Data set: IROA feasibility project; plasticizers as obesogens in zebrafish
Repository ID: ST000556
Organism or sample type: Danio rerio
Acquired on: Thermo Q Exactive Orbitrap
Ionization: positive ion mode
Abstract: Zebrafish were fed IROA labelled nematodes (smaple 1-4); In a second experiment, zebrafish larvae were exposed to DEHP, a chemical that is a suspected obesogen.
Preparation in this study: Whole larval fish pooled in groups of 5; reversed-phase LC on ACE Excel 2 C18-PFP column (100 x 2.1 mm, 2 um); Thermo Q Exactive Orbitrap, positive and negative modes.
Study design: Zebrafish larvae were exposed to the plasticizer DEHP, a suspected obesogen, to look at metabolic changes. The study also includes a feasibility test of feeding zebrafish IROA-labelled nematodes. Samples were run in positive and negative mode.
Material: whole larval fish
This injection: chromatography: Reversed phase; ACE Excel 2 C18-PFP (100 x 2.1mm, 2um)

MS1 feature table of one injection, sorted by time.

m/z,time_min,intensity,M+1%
232.076,1.82,5.5e4,-
160.533,1.82,4.5e4,-
190.499,1.82,3.8e4,-
293.999,1.83,2.9e5,-
255.011,1.83,1.4e5,-
215.077,1.83,1.2e5,-
72.007,1.83,1.0e5,-
137.015,1.83,8.8e4,-
140.534,1.83,6.8e4,-
136.039,1.83,6.8e4,-
269.017,1.83,4.8e4,-
210.039,1.83,4.5e4,-
215.017,1.83,4.5e4,-
451.021,1.83,4.2e4,-
633.094,1.83,4.1e4,-
116.024,1.83,2.8e5,6
317.051,1.83,2.4e5,5
419.083,1.83,1.7e5,-
244.112,1.83,9.9e4,-
128.009,1.83,8.7e4,-
217.526,1.83,7.6e4,-
151.042,1.83,7.3e4,-
116.013,1.83,6.4e4,-
180.040,1.83,6.3e4,-
156.509,1.83,4.5e4,-
237.011,1.84,1.6e5,-
435.047,1.84,1.5e5,-
121.072,1.84,1.5e5,-
176.998,1.84,6.9e4,-
158.030,1.84,5.7e4,-
336.024,1.84,4.0e4,-
243.018,1.84,9.9e4,-
194.524,1.84,8.1e4,-
247.998,1.84,7.7e4,-
157.027,1.84,6.7e4,-
297.971,1.84,6.1e4,-
146.020,1.85,6.4e4,-
236.110,1.85,6.4e4,-
128.107,1.85,5.9e4,-
244.129,1.86,1.4e5,-
168.065,1.86,7.5e4,-
247.128,1.90,4.2e4,-
175.107,1.93,1.4e5,7
273.652,1.94,9.5e4,-
90.504,1.95,4.0e4,-
182.104,1.96,1.3e5,-
138.043,1.96,8.7e4,-
183.051,1.96,4.7e4,-
126.524,1.96,3.8e4,-
295.066,1.97,2.7e5,12
175.002,1.97,2.1e5,-
148.018,2.00,8.3e4,-
75.026,2.03,3.9e4,-
117.055,2.06,8.4e4,-
82.537,2.09,9.5e4,-
187.108,2.15,6.3e4,-
205.118,2.15,4.9e4,-
244.129,2.16,5.8e4,-
250.080,2.17,1.2e5,10
228.097,2.17,9.9e4,-
126.027,2.17,4.7e4,-
266.053,2.18,5.3e4,-
154.083,2.21,4.6e4,-
122.027,2.22,1.9e5,-
232.128,2.22,1.8e5,-
224.110,2.22,9.4e4,17
101.023,2.22,9.4e4,-
123.048,2.22,6.5e4,-
104.034,2.22,4.9e4,-
110.519,2.23,1.8e5,-
145.029,2.23,1.4e5,-
299.117,2.23,3.8e4,-
119.524,2.23,3.1e5,-
131.032,2.23,1.5e5,-
179.004,2.23,6.2e4,-
202.020,2.24,4.3e4,-
90.977,2.25,1.2e5,-
166.986,2.39,4.0e4,-
88.076,2.40,9.4e4,-
99.003,2.44,6.2e4,-
172.977,2.44,5.3e4,-
332.075,2.45,3.8e4,-
89.035,2.48,1.3e5,-
76.039,2.48,4.2e4,-
137.987,2.48,1.1e5,-
164.146,2.48,8.2e4,-
140.152,2.49,1.5e5,-
95.153,2.49,1.0e5,-
139.963,2.50,1.6e5,-
143.162,2.50,6.9e4,-
79.022,2.50,4.9e4,-
90.504,2.50,4.1e4,-
144.168,2.50,1.2e5,-
100.932,2.50,4.2e4,-
118.984,2.50,4.0e4,-
169.976,2.51,6.9e4,-
142.962,2.52,6.3e4,-
148.039,2.52,5.7e4,-
119.045,2.52,4.1e4,-
139.128,2.52,1.5e5,-
145.954,2.52,4.5e4,-
154.083,2.52,8.9e4,-
125.071,2.52,4.2e4,-
97.969,2.53,4.0e4,-
160.104,2.53,2.3e5,-
139.119,2.53,1.4e5,-
79.520,2.53,1.1e5,-
90.110,2.53,6.2e4,-
133.099,2.53,5.4e4,-
136.115,2.53,4.9e4,-
222.074,2.53,4.0e4,-
143.959,2.54,1.1e5,-
142.989,2.54,3.8e4,-
140.126,2.54,1.6e5,-
126.990,2.54,1.0e5,-
129.020,2.54,5.9e4,-
140.962,2.55,4.7e4,-
138.167,2.56,6.9e4,-
142.962,2.56,5.9e4,-
166.072,2.57,4.2e4,-
175.107,2.73,6.6e4,-
245.076,2.73,9.2e4,13
267.058,2.73,5.8e4,-
171.534,2.74,9.2e4,14
142.123,2.76,1.2e5,10
97.534,2.77,4.1e4,-
90.977,2.81,1.1e5,-
121.040,2.88,2.3e5,8
161.032,2.90,4.2e4,-
127.072,2.90,4.3e4,-
158.154,3.05,4.7e4,-
182.067,3.08,9.0e4,-
117.110,3.09,8.0e4,-
81.014,3.11,5.4e4,-
153.052,3.13,1.2e5,7
113.060,3.13,1.1e5,4
238.092,3.14,1.0e5,-
240.109,3.14,5.2e4,-
165.064,3.15,5.6e4,-
239.101,3.15,1.1e5,-
164.056,3.16,4.7e4,-
89.034,3.18,1.3e5,-
322.077,3.18,2.0e5,16
189.521,3.18,8.6e4,16
201.028,3.20,6.0e4,16
344.057,3.21,3.8e4,-
126.027,3.25,5.1e4,-
140.982,3.30,6.9e4,-
90.977,3.31,1.1e5,-
129.064,3.38,1.1e5,-
123.044,3.38,9.0e4,9
142.962,3.38,5.8e4,-
272.053,3.38,5.7e4,-
136.075,3.38,2.7e5,10
204.063,3.38,7.7e4,11
125.069,3.38,5.4e4,-
153.064,3.38,4.6e4,-
187.098,3.39,1.7e5,-
210.082,3.39,1.6e5,-
190.105,3.40,6.1e4,-
79.520,3.40,9.8e4,-
113.023,3.43,5.7e4,-
90.055,3.47,1.4e5,5
166.072,3.48,6.4e4,-
90.020,3.49,7.8e4,-
139.022,3.55,4.5e4,-
181.060,3.55,1.7e5,-
182.067,3.55,7.4e4,-
226.057,3.56,5.2e4,-
148.026,3.56,1.8e5,-
202.034,3.56,1.1e5,-
159.535,3.56,7.7e4,-
164.092,3.59,4.5e4,-
169.047,3.59,1.7e5,7
122.528,3.59,7.2e4,-
147.065,3.60,1.1e5,7
101.060,3.61,1.2e5,7
131.533,3.61,5.4e4,-
186.616,3.67,6.4e4,-
224.110,3.77,5.1e4,-
232.128,3.79,9.6e4,-
204.134,3.85,6.9e4,-
226.974,3.92,3.8e4,-
90.977,3.98,1.1e5,-
139.087,3.99,7.2e4,-
187.986,4.00,1.0e5,-
81.014,4.02,5.7e4,-
204.134,4.04,5.4e4,-
88.525,4.06,1.1e5,-
99.044,4.15,9.9e4,8
139.037,4.15,6.8e4,-
151.096,4.20,2.1e5,7
196.154,4.20,4.4e4,-
168.122,4.21,5.5e4,-
167.977,4.28,9.7e4,-
89.034,4.30,1.3e5,-
90.977,4.35,1.0e5,-
127.989,4.45,5.2e4,-
89.034,4.50,1.3e5,-
88.076,4.51,8.8e4,-
